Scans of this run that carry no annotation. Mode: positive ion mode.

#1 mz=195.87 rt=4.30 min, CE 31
151.10 34
163.88 999
167.04 21
177.11 52
178.06 57
179.10 34

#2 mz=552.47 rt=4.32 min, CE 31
221.17 65
273.53 63
291.19 61
295.63 69
305.82 72
320.49 63
364.48 82
511.58 62
517.43 78
541.02 999

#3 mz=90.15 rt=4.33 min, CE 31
58.30 24
60.81 168
61.89 706
72.02 999
73.15 55

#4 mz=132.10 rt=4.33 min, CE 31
86.11 999

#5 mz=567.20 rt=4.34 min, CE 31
221.09 68
251.52 66
295.46 72
320.58 76
335.21 76
349.76 84
364.49 87
526.20 69
546.75 88
555.71 999

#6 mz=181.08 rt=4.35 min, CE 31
132.18 40
133.15 628
134.10 999
135.17 252
148.97 323
160.90 28
162.10 46
163.09 97

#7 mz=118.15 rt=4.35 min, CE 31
72.11 999

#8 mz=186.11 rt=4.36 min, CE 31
110.06 999
111.12 111
139.15 128
140.18 106
153.08 132
153.96 166
156.95 223
167.05 894
168.21 400
169.03 389

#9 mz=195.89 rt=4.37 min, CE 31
151.02 47
154.03 24
163.95 999
167.08 28
177.13 75
178.11 84
179.10 24
181.69 24

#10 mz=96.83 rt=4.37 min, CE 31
55.17 865
57.03 58
67.09 33
69.13 999
78.26 93
79.17 661

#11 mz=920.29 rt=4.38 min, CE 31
807.13 391
837.40 500
852.58 633
874.86 446
875.96 588
890.56 492
901.35 499
904.26 692
907.28 360
909.70 999

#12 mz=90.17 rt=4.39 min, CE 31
60.14 45
61.31 432
62.01 568
72.10 999
73.13 52
90.05 53

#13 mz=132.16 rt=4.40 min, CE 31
86.12 999

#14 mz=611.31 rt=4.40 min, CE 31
221.08 202
243.08 167
251.60 233
273.44 171
295.40 203
305.81 207
354.99 189
576.12 167
590.85 196
599.64 999

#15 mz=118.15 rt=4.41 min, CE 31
72.12 999

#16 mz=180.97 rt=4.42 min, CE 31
133.07 622
134.13 999
135.12 199
148.97 313
162.08 41
163.09 93

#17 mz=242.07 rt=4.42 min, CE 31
225.10 999

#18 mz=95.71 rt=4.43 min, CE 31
67.03 999
68.17 205
79.03 144
80.14 141
96.04 77

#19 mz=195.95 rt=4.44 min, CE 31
105.15 27
148.99 29
151.09 343
152.08 34
154.17 29
163.93 999
167.08 31
177.14 77
178.06 84

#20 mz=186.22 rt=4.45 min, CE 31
109.26 170
110.12 999
139.13 179
153.08 149
154.13 886
155.10 134
157.08 223
167.07 805
168.07 304
169.08 453

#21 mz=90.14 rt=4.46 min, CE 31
57.04 58
60.30 39
61.46 287
62.15 460
72.13 999
73.03 34
90.15 24

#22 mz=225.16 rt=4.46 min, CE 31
119.11 71
133.13 999
134.20 93
161.11 394
162.23 50
165.16 98
174.09 192
189.05 50
207.06 521
208.13 70

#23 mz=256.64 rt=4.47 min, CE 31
199.18 344
210.19 303
211.15 290
212.15 251
213.07 415
223.85 301
225.04 764
238.07 702
239.09 999
242.82 266

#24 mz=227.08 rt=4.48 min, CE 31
133.14 806
134.16 999
161.11 265
162.21 545
166.11 105
174.11 136
175.14 282
190.01 75
208.09 710
209.12 579

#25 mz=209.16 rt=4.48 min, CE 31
133.25 102
134.14 999
135.09 207

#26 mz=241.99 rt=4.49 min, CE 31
225.11 999

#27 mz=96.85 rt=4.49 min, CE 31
55.15 710
69.10 999
70.15 42
79.05 564
81.01 53

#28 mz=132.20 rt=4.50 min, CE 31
86.14 999

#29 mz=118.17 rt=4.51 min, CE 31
72.13 999

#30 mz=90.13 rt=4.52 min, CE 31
60.67 59
61.36 156
62.04 615
72.00 999
73.13 25
90.12 40

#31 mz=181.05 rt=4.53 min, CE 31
132.11 39
133.17 661
134.11 999
135.12 224
148.97 310
160.97 30
162.09 45
163.07 70

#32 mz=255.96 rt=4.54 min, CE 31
195.21 161
209.00 175
211.04 230
213.03 191
223.02 439
224.08 171
227.01 387
237.13 999
238.17 343
239.13 399

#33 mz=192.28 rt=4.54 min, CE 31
100.16 22
119.05 999
120.11 70

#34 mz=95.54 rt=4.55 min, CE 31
63.23 49
67.18 999
68.13 462
77.17 62
78.01 62
80.25 177
95.26 520

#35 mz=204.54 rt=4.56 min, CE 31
158.14 115
161.06 609
169.03 149
170.06 114
171.94 300
173.03 110
177.12 133
179.00 136
186.07 907
187.06 999

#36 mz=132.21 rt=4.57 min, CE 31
86.11 999

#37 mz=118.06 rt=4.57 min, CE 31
72.12 999

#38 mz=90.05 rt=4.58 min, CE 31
57.18 66
61.24 231
62.08 625
72.07 999
90.18 38

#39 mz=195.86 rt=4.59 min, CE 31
149.00 27
151.06 119
154.12 27
163.26 211
164.08 999
167.12 41
177.09 71
178.01 102
179.08 25

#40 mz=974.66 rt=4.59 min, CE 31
841.69 523
846.17 547
929.62 512
936.30 434
937.43 979
939.61 606
955.38 999
956.55 739
957.69 679
959.59 696

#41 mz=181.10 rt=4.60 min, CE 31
132.07 28
133.16 618
134.13 999
135.09 236
149.04 315
160.99 27
161.99 40
163.02 83

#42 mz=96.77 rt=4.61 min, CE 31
55.15 999
67.18 77
69.26 702
79.18 557
96.38 22

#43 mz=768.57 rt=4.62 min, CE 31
255.28 143
547.56 153
715.40 140
734.70 143
739.40 167
746.25 211
749.08 164
750.46 999
751.23 220
758.82 197

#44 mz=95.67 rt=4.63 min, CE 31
63.03 350
67.15 879
69.27 378
79.87 999

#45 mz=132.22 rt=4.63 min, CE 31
86.12 999

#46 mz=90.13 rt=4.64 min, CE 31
57.01 25
58.10 29
60.12 36
61.35 356
62.13 455
72.09 999
90.16 20

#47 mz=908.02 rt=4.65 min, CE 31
663.28 247
759.41 210
776.66 328
880.14 247
885.49 228
887.56 170
889.68 685
890.49 999
891.39 190
896.15 316

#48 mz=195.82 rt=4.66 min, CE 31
135.06 21
149.18 32
150.31 21
151.08 79
163.23 204
164.00 999
167.20 28
177.06 85
178.08 92
181.71 25

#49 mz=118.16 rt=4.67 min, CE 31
72.10 999

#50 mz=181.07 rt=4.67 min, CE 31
132.28 37
133.19 591
134.12 999
135.12 230
148.96 144
160.92 26
161.97 31
163.06 50

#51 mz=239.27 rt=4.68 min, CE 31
133.17 216
134.17 26
147.16 999
148.15 100
175.15 902
176.14 114
179.13 25
188.19 52
221.09 199
222.11 24

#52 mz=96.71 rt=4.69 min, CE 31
55.10 867
66.94 43
69.17 999
79.09 942

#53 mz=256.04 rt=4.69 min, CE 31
239.11 999

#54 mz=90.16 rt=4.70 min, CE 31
58.27 29
60.04 60
61.45 557
62.07 469
72.10 999
73.08 40
90.19 64

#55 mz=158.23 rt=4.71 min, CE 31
57.21 34
102.10 999
103.14 48
116.17 60
158.23 26

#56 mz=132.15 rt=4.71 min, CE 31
86.13 999

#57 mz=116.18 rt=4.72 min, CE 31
70.10 999
84.11 59
97.10 27
98.11 24

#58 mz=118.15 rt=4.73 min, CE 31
72.16 999

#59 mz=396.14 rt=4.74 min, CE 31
153.09 999
212.10 457
264.52 405
349.67 725
350.76 389
363.10 257
364.95 314
366.90 275
377.11 464
381.73 245

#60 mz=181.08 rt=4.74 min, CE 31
132.10 31
133.17 690
134.15 999
135.13 223
149.00 139
161.08 25
162.08 39
163.08 55

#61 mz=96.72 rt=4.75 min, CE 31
55.12 852
68.43 39
69.22 999
79.03 674

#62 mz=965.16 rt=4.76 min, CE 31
866.27 363
920.42 234
935.45 260
937.38 261
939.36 799
945.45 999
946.46 608
947.54 994
948.50 623
955.52 419

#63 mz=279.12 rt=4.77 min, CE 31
201.05 999
202.07 104
219.18 37
279.10 77

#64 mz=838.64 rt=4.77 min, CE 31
526.22 403
784.16 653
808.26 491
810.54 403
819.31 632
820.39 999
821.39 493
822.53 483
825.95 403
829.20 442

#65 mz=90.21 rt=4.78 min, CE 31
59.17 22
61.36 314
62.07 671
72.03 999
73.09 31
89.99 42

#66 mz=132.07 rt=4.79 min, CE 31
86.14 999

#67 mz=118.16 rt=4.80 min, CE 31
72.08 999

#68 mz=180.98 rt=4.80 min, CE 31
132.11 34
133.10 629
134.12 999
135.11 194
148.99 152
160.94 25
162.07 48
163.07 73

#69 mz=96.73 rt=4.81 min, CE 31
55.18 999
67.17 29
69.15 895
79.18 789
81.22 38
97.06 34

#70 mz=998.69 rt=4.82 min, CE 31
879.49 436
903.84 472
909.87 999
954.74 409
962.02 420
969.59 541
975.41 447
977.25 339
979.27 512
989.69 543

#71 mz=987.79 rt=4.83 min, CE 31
924.49 223
939.12 295
943.45 285
948.79 300
958.52 260
968.72 669
969.54 492
970.61 999
971.77 303
977.72 251

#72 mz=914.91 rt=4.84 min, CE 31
388.34 476
550.27 999
712.37 629
753.15 444
840.99 507
884.83 557
895.66 712
896.58 800
897.57 617
902.05 477

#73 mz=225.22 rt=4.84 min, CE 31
83.17 36
100.07 999
101.22 31
143.21 76

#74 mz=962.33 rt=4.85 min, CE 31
723.07 302
864.09 346
901.63 374
917.68 367
924.53 607
932.55 345
939.18 790
942.83 397
943.64 999
944.49 967

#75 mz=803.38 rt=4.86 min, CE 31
657.60 349
690.19 350
701.71 330
741.84 999
748.60 939
761.65 481
775.27 847
785.69 291
789.05 698
790.96 288

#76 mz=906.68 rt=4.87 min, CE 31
813.58 586
849.31 453
855.78 395
857.90 406
864.11 567
872.44 428
873.15 488
883.97 382
892.15 391
893.61 999

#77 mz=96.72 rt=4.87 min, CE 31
55.16 999
67.15 97
69.13 686
79.14 404

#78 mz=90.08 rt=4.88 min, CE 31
61.00 239
62.00 683
72.11 999
73.02 41
90.01 37

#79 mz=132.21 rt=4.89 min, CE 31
86.16 999

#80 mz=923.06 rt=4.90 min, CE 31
801.44 173
809.34 189
898.95 231
902.00 410
906.59 298
907.22 231
909.05 424
910.86 999
912.73 208
914.91 217

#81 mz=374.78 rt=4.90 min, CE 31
328.12 34
341.99 999
343.00 109
359.72 500
360.88 48

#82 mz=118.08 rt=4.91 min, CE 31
72.11 999

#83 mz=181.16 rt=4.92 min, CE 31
132.20 27
133.15 620
134.10 999
135.12 271
149.11 52
161.00 23
162.03 39
163.09 57

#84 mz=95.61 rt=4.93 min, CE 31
67.17 999
68.21 260

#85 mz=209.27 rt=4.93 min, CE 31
125.24 23
167.22 21
194.13 999
195.16 122
209.16 664

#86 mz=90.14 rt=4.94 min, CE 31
57.05 26
61.01 131
61.90 617
72.02 999

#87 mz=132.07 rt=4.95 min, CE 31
86.13 999

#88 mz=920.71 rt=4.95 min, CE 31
805.50 354
833.80 194
847.47 234
873.48 175
891.42 187
901.20 262
902.71 291
903.57 198
906.49 999
907.26 216

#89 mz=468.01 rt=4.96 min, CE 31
393.57 468
424.60 459
434.95 999
436.83 649
447.02 499
449.01 848
450.11 719
450.83 768
451.96 575
453.13 464

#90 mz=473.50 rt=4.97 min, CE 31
357.12 410
416.28 363
417.36 456
428.23 531
440.45 629
441.36 762
454.19 495
455.34 999
456.27 590
473.88 598

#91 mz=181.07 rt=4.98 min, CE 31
132.19 37
133.13 563
134.12 999
135.10 200
149.06 84
160.93 22
162.05 45
163.13 56

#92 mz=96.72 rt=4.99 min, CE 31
55.19 924
57.20 176
64.83 33
68.13 22
69.05 999
79.17 432

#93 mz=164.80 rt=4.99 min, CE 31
132.06 175
132.96 999
134.04 45

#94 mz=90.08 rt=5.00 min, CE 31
57.13 32
61.46 407
62.17 451
72.08 999
73.15 29
90.12 47

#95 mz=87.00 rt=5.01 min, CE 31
55.09 550
57.11 48
69.15 999

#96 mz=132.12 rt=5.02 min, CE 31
86.27 999

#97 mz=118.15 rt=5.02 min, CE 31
72.10 999

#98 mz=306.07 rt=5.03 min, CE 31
144.94 101
216.52 41
217.12 29
259.14 22
271.04 29
287.11 31
288.88 999

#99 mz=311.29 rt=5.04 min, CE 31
236.83 416
264.16 287
265.23 442
267.04 321
277.99 418
279.16 999
283.07 307
292.68 730
293.37 982
311.50 832

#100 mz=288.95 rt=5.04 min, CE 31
118.22 96
144.11 111
145.10 106
225.99 101
242.00 80
243.13 123
255.93 71
257.03 142
270.20 999
271.13 422

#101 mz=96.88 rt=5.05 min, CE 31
55.20 793
57.22 81
68.43 201
69.23 999
79.12 635
97.19 44

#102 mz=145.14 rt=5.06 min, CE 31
73.10 999
85.10 829
86.14 63
98.13 53
99.16 75
103.10 60
113.08 34
116.09 31
126.03 27
127.07 682

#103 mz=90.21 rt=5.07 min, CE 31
58.25 24
60.65 111
61.28 122
62.00 697
72.14 999
90.21 35

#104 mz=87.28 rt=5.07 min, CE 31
55.08 866
57.17 120
59.18 21
69.10 999
87.19 20

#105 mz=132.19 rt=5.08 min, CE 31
86.14 999
88.96 27

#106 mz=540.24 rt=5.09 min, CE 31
479.33 217
503.25 240
507.31 662
508.50 359
509.41 217
511.00 285
521.20 999
522.16 645
523.05 976
527.83 210

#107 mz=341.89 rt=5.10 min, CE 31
295.05 27
309.08 44
310.21 38
323.14 37
325.01 999

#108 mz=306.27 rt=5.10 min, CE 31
144.91 72
216.84 67
287.16 25
288.95 999

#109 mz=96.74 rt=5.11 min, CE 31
55.21 746
67.23 154
69.12 999
79.17 228
80.18 57
96.88 51

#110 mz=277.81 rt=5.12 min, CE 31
201.09 349
219.19 203
231.18 258
235.13 410
241.23 186
244.97 999
246.03 261
259.27 847
260.17 579
262.81 265

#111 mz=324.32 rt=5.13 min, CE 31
100.10 327
113.17 98
221.27 88
262.30 88
280.26 82
287.27 183
288.33 194
305.32 280
306.30 999
307.35 93

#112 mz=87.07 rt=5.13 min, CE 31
55.09 999
57.09 93
69.14 767
87.15 23

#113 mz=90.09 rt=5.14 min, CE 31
61.39 333
62.11 539
71.54 85
72.17 999
73.08 53
90.20 32

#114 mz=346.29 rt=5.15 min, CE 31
240.31 82
242.36 171
269.12 98
297.14 282
299.13 158
313.11 348
314.31 85
327.21 270
328.09 427
329.05 999

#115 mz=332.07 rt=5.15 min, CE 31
297.18 999
300.07 22
313.15 24
314.17 23
315.07 49

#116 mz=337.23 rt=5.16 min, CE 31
127.12 159
197.12 195
211.13 115
263.18 999
291.06 174
304.05 310
305.06 625
307.13 156
319.16 966
337.31 139

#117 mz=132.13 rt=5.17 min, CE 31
86.11 999
89.08 26

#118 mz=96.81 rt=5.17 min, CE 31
55.15 999
68.35 58
69.16 973
79.11 463
86.24 157

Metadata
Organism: Rattus norvegicus
Instrument: Thermo Q Exactive Orbitrap
Sample: method: positive mode, reversed phase C18-PFP; material: brain tissue; chromatography: Reversed phase; ACE Excel 2 C18-PFP (100 x 2.1mm, 2um)
Title: Cocaine administration and withdrawal
Repository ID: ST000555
